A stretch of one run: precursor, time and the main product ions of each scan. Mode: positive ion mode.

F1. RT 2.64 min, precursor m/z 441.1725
x <- c(441.173, 204.074, 185.039, 203.049, 279.126)
rel <- c(999, 105, 68, 46, 40)

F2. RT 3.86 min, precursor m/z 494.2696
x <- c(494.270, 491.254)
rel <- c(999, 63)

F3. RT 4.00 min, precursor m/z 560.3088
x <- c(560.307, 277.094)
rel <- c(999, 65)

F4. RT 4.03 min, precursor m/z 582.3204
x <- c(582.324, 579.322, 558.019, 338.108)
rel <- c(999, 29, 27, 26)

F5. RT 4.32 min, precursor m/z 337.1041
x <- c(335.182, 337.105)
rel <- c(999, 245)

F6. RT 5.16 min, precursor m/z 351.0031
x <- c(160.992, 349.190, 165.057)
rel <- c(999, 644, 637)

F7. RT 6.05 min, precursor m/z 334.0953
x <- c(149.058, 105.032, 160.990, 179.001, 197.011, 150.062, 249.042, 215.022, 106.035, 267.054)
rel <- c(999, 864, 587, 363, 180, 99, 67, 66, 60, 42)

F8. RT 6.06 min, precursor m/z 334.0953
x <- c(149.059, 105.032, 160.990, 179.001, 197.011, 150.061, 215.021, 106.035, 77.038, 249.042)
rel <- c(999, 976, 559, 374, 222, 99, 78, 65, 58, 57)

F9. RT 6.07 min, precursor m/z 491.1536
x <- c(149.059, 334.095, 105.033, 475.105, 160.990, 371.079, 179.001, 476.109, 249.044, 150.062)
rel <- c(999, 875, 645, 516, 236, 229, 150, 142, 125, 105)

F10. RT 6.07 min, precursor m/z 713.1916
x <- c(399.075, 337.103, 400.079, 417.088, 338.108, 371.079)
rel <- c(999, 296, 177, 174, 151, 102)

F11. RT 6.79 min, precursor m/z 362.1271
x <- c(105.032, 163.074, 160.990, 243.098, 179.000, 197.010, 106.035, 164.078)
rel <- c(999, 534, 365, 224, 191, 112, 84, 63)

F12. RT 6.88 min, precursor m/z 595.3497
x <- c(595.348, 593.340, 593.676, 133.084, 121.063, 247.202, 451.231, 177.108, 102.067, 89.058)
rel <- c(999, 56, 42, 31, 27, 20, 18, 17, 14, 14)

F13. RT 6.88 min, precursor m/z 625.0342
x <- c(622.028, 623.031, 625.034, 540.005, 477.991)
rel <- c(999, 185, 112, 111, 41)

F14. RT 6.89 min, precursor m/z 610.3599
x <- c(610.357, 608.356, 608.017, 133.084, 608.683, 495.251, 607.428, 566.336, 407.203, 144.074)
rel <- c(999, 58, 56, 33, 27, 18, 15, 14, 14, 12)

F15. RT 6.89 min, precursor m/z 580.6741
x <- c(580.671, 578.664, 579.001, 578.365, 133.085, 578.864, 177.110, 451.229, 247.208, 89.059)
rel <- c(999, 79, 62, 43, 30, 22, 21, 20, 20, 17)

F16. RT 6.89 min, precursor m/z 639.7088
x <- c(639.709, 343.224, 595.349, 339.190, 637.369, 596.005, 595.685, 337.204, 338.211, 581.331)
rel <- c(999, 134, 91, 72, 53, 51, 51, 50, 47, 40)

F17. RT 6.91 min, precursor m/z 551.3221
x <- c(551.320, 549.317, 549.648, 133.085, 89.059, 451.225, 271.153, 121.064, 407.201, 221.138)
rel <- c(999, 103, 100, 28, 25, 22, 20, 18, 16, 14)

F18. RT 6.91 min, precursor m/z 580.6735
x <- c(580.672, 579.000, 578.666, 578.866, 536.980, 578.360, 133.086, 121.064, 89.058, 397.210)
rel <- c(999, 112, 91, 51, 49, 41, 38, 24, 19, 19)

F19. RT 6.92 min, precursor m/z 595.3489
x <- c(595.349, 593.338, 551.656, 593.674, 277.094, 233.065, 551.318, 247.200, 592.852, 121.063)
rel <- c(999, 66, 46, 43, 20, 18, 18, 17, 17, 16)

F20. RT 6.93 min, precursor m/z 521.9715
x <- c(521.970, 519.963, 520.298, 519.378, 121.065, 133.085, 89.059, 177.108, 233.074, 375.196)
rel <- c(999, 220, 123, 64, 37, 35, 32, 31, 27, 24)

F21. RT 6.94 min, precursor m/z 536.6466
x <- c(536.646, 534.976, 534.636, 534.338, 534.839, 375.200, 89.058, 277.094, 451.235, 463.254)
rel <- c(999, 139, 125, 113, 84, 58, 51, 46, 46, 36)

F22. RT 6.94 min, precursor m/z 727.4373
x <- c(727.435, 133.084, 89.058, 177.111, 247.205, 291.231, 724.427, 102.067, 124.079, 725.428)
rel <- c(999, 24, 11, 11, 10, 9, 7, 6, 6, 5)

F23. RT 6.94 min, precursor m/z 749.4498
x <- c(749.447, 133.085, 89.058, 291.233, 683.410, 247.204, 177.110, 746.939, 746.444, 166.090)
rel <- c(999, 25, 13, 11, 10, 8, 7, 6, 6, 6)

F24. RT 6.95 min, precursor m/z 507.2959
x <- c(507.296, 505.289, 451.227, 419.220, 277.097, 467.152, 233.070, 271.151, 504.775, 427.220)
rel <- c(999, 192, 91, 52, 43, 43, 39, 37, 37, 34)

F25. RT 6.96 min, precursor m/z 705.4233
x <- c(705.422, 133.085, 702.413, 89.059, 177.111, 662.367, 702.917, 247.204, 121.064, 165.091)
rel <- c(999, 13, 10, 8, 7, 7, 7, 6, 6, 5)

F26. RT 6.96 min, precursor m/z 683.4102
x <- c(683.409, 133.085, 680.398, 121.064, 680.899, 89.058, 177.111, 247.205)
rel <- c(999, 12, 10, 9, 9, 8, 7, 6)

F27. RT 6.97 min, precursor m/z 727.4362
x <- c(727.436, 661.398, 724.935, 725.442, 661.900, 724.421, 177.112, 89.057, 247.204, 291.231)
rel <- c(999, 16, 14, 14, 13, 13, 12, 11, 10, 9)

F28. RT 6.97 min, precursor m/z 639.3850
x <- c(639.383, 133.085, 636.378, 121.064, 89.060, 247.205, 596.330, 636.877, 165.089, 177.111)
rel <- c(999, 20, 13, 11, 10, 10, 9, 8, 7, 7)

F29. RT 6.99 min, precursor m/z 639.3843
x <- c(639.383, 636.371, 133.086, 636.875, 89.060, 291.231, 637.378, 247.206, 419.225, 177.111)
rel <- c(999, 18, 13, 10, 10, 7, 6, 6, 6, 6)

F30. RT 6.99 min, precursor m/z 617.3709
x <- c(617.370, 540.006, 477.991, 558.016, 475.995, 393.974, 614.362, 455.986, 413.977, 133.083)
rel <- c(999, 95, 40, 32, 27, 21, 17, 16, 16, 15)

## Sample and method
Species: Homo sapiens
Acquired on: maXis
Run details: method: C18 RP-UHPLC, positive, Bruker maXis Impact; treatment: before probiotic supplement; material: vaginal swab; clinical group: pregnant
Study: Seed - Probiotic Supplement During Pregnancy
